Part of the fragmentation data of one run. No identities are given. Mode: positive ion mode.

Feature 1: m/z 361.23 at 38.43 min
126.03 (22), 158.97 (21), 184.07 (29), 184.09 (18), 226.95 (20), 244.21 (20), 263.14 (22), 267.35 (21), 297.25 (21), 301.22 (100), 302.22 (60), 314.28 (20), 359.24 (19), 361.27 (48)

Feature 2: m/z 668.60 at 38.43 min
82.64 (17), 274.52 (14), 283.27 (18), 311.30 (22), 312.29 (15), 336.20 (15), 402.26 (14), 613.31 (21), 613.34 (15), 636.90 (15), 665.42 (15), 665.51 (15), 666.65 (24), 668.60 (100)

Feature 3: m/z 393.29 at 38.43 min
143.56 (28), 150.02 (26), 157.02 (27), 158.96 (46), 185.08 (35), 271.24 (26), 385.14 (31), 386.03 (32), 391.33 (27), 391.76 (30), 393.30 (100), 393.34 (41), 393.37 (35), 393.40 (28)

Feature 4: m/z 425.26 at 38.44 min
94.84 (10), 105.50 (11), 149.02 (11), 249.05 (13), 280.21 (11), 307.81 (11), 341.19 (14), 346.36 (11), 355.92 (10), 369.24 (12), 423.17 (10), 423.24 (11), 425.10 (12), 425.27 (100)

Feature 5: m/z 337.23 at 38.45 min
97.10 (36), 141.39 (26), 209.16 (26), 215.37 (33), 228.18 (37), 281.11 (33), 295.11 (47), 295.51 (33), 321.32 (40), 335.17 (34), 335.25 (33), 337.11 (30), 337.15 (36), 337.24 (100)

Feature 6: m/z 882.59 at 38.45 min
60.90 (28), 146.98 (54), 176.04 (26), 184.07 (100), 703.55 (29), 810.59 (35), 811.61 (39), 812.53 (38), 878.58 (57), 879.58 (40), 880.57 (35), 880.61 (31), 882.53 (59), 882.60 (97)

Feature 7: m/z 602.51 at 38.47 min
149.14 (17), 172.16 (19), 181.02 (18), 194.99 (17), 278.68 (22), 313.15 (20), 425.28 (17), 486.37 (17), 502.39 (20), 538.65 (19), 600.53 (18), 600.90 (18), 602.51 (100), 602.89 (18)

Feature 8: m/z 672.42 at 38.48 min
132.42 (28), 146.98 (27), 225.41 (27), 226.95 (34), 297.16 (26), 312.26 (27), 370.00 (41), 425.76 (34), 489.35 (63), 668.60 (35), 669.60 (37), 669.90 (28), 670.48 (32), 672.42 (100)

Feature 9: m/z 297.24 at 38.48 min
74.41 (5), 97.06 (38), 126.09 (33), 142.09 (50), 158.96 (16), 161.14 (37), 199.99 (41), 203.14 (34), 221.79 (23), 254.17 (37), 295.15 (36), 295.19 (31), 297.24 (100)

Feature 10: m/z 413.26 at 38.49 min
94.83 (12), 131.50 (11), 133.11 (16), 152.08 (14), 189.02 (14), 301.14 (35), 317.54 (11), 318.14 (11), 329.24 (15), 357.97 (11), 373.16 (12), 377.31 (12), 411.27 (11), 413.26 (100)

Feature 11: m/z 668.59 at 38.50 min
183.52 (28), 311.29 (83), 391.99 (26), 433.95 (28), 489.36 (83), 490.38 (34), 613.37 (34), 630.44 (28), 631.40 (28), 665.51 (29), 666.27 (29), 666.41 (26), 666.46 (36), 668.60 (100)

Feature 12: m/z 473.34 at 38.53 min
104.10 (37), 184.07 (23), 185.14 (28), 270.98 (25), 372.65 (28), 391.31 (22), 431.31 (28), 453.34 (25), 458.35 (23), 470.20 (25), 470.34 (24), 471.32 (27), 473.28 (34), 473.34 (100)

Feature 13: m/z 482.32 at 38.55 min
184.08 (38), 276.10 (35), 300.07 (38), 335.90 (32), 339.29 (41), 341.30 (64), 342.32 (34), 376.18 (32), 386.36 (38), 441.32 (38), 464.31 (83), 479.32 (34), 480.54 (33), 482.32 (100)

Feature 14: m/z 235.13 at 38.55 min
164.10 (35), 187.88 (20), 197.87 (30), 214.01 (12), 233.08 (9), 233.12 (26), 233.22 (22), 235.07 (22), 235.09 (29), 235.12 (100), 235.19 (28)

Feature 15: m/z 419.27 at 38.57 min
201.75 (21), 217.08 (14), 218.05 (17), 231.17 (18), 251.18 (17), 292.31 (12), 305.13 (12), 321.14 (15), 323.25 (16), 343.65 (20), 417.29 (15), 417.37 (14), 419.17 (12), 419.27 (100)

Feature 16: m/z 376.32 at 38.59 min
66.39 (20), 72.37 (24), 131.06 (25), 152.87 (17), 164.08 (16), 197.89 (20), 204.18 (22), 211.08 (21), 249.15 (25), 319.26 (21), 374.26 (14), 376.24 (18), 376.26 (18), 376.32 (100)

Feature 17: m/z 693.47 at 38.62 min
133.69 (23), 135.71 (21), 184.07 (31), 306.87 (19), 311.29 (41), 312.29 (18), 325.20 (24), 337.55 (19), 475.09 (18), 511.42 (24), 689.50 (25), 690.55 (25), 691.46 (33), 693.47 (100)

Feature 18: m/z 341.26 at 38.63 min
60.12 (40), 182.73 (26), 216.89 (20), 232.20 (12), 239.24 (15), 255.24 (19), 259.14 (28), 310.14 (28), 329.18 (19), 338.34 (23), 339.35 (23), 341.22 (27), 341.27 (100), 341.32 (16)

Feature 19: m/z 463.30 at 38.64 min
127.04 (39), 163.86 (28), 177.03 (28), 198.90 (28), 215.10 (33), 232.18 (33), 294.09 (32), 302.22 (31), 336.18 (29), 378.21 (30), 461.21 (33), 461.30 (29), 461.32 (44), 463.31 (100)

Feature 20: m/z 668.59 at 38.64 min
146.99 (45), 151.07 (36), 311.30 (88), 340.56 (39), 368.85 (41), 453.22 (36), 489.36 (42), 540.84 (35), 613.35 (37), 666.41 (37), 666.62 (47), 666.66 (47), 668.60 (100), 668.67 (37)

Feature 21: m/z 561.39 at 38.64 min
89.87 (18), 162.10 (22), 163.11 (26), 262.26 (28), 352.19 (26), 393.27 (18), 500.54 (20), 546.53 (19), 558.48 (54), 559.39 (18), 561.11 (18), 561.28 (22), 561.40 (100), 561.51 (21)

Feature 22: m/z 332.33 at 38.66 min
47.70 (5), 177.16 (38), 183.14 (38), 224.96 (10), 235.10 (30), 237.22 (35), 238.23 (27), 240.27 (70), 263.13 (35), 307.22 (26), 330.15 (32), 330.24 (35), 332.19 (28), 332.33 (100)

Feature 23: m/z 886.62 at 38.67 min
146.98 (33), 156.15 (20), 175.93 (20), 184.08 (100), 517.28 (20), 518.34 (20), 574.25 (23), 703.56 (30), 752.51 (28), 753.53 (34), 863.95 (20), 882.59 (43), 883.61 (41), 886.63 (27)

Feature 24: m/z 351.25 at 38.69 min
125.00 (20), 141.10 (22), 174.13 (33), 183.10 (20), 264.27 (60), 304.27 (23), 312.21 (20), 313.29 (21), 331.29 (20), 331.32 (22), 349.18 (44), 349.27 (20), 351.25 (100), 351.33 (22)

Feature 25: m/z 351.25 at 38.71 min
53.25 (16), 91.05 (16), 98.99 (17), 123.23 (16), 141.05 (17), 150.10 (20), 184.07 (35), 233.49 (16), 265.27 (29), 331.31 (16), 349.18 (30), 351.11 (17), 351.20 (23), 351.25 (100)

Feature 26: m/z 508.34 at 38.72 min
59.16 (41), 104.10 (39), 105.11 (42), 146.00 (34), 218.01 (33), 243.12 (40), 313.78 (35), 336.33 (37), 347.18 (33), 367.32 (66), 368.33 (40), 476.82 (37), 490.34 (61), 508.37 (100)

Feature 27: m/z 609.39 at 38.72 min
222.13 (28), 249.15 (24), 264.17 (24), 296.54 (27), 340.86 (24), 408.91 (22), 467.30 (22), 467.40 (22), 538.52 (20), 583.72 (30), 605.53 (28), 609.29 (31), 609.40 (100), 609.47 (40)

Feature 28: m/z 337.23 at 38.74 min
124.11 (25), 133.12 (45), 148.12 (24), 157.05 (22), 221.22 (24), 250.25 (29), 256.26 (57), 275.20 (28), 335.14 (28), 335.19 (26), 335.25 (35), 337.12 (29), 337.18 (25), 337.24 (100)

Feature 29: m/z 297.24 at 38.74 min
113.46 (6), 136.08 (19), 187.15 (15), 211.67 (38), 212.17 (26), 227.96 (35), 232.94 (4), 235.92 (18), 242.26 (29), 263.99 (24), 270.12 (24), 278.20 (27), 295.22 (31), 297.24 (100)

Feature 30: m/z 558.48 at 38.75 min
197.12 (31), 202.10 (47), 222.11 (31), 255.24 (37), 276.16 (36), 328.33 (37), 337.17 (32), 386.36 (40), 425.26 (31), 474.33 (42), 543.40 (37), 553.96 (31), 558.48 (100), 558.82 (37)

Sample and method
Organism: Mus musculus
Instrument: maXis
Material: intestine
Title: Autism MIA mouse model 20140808
Repository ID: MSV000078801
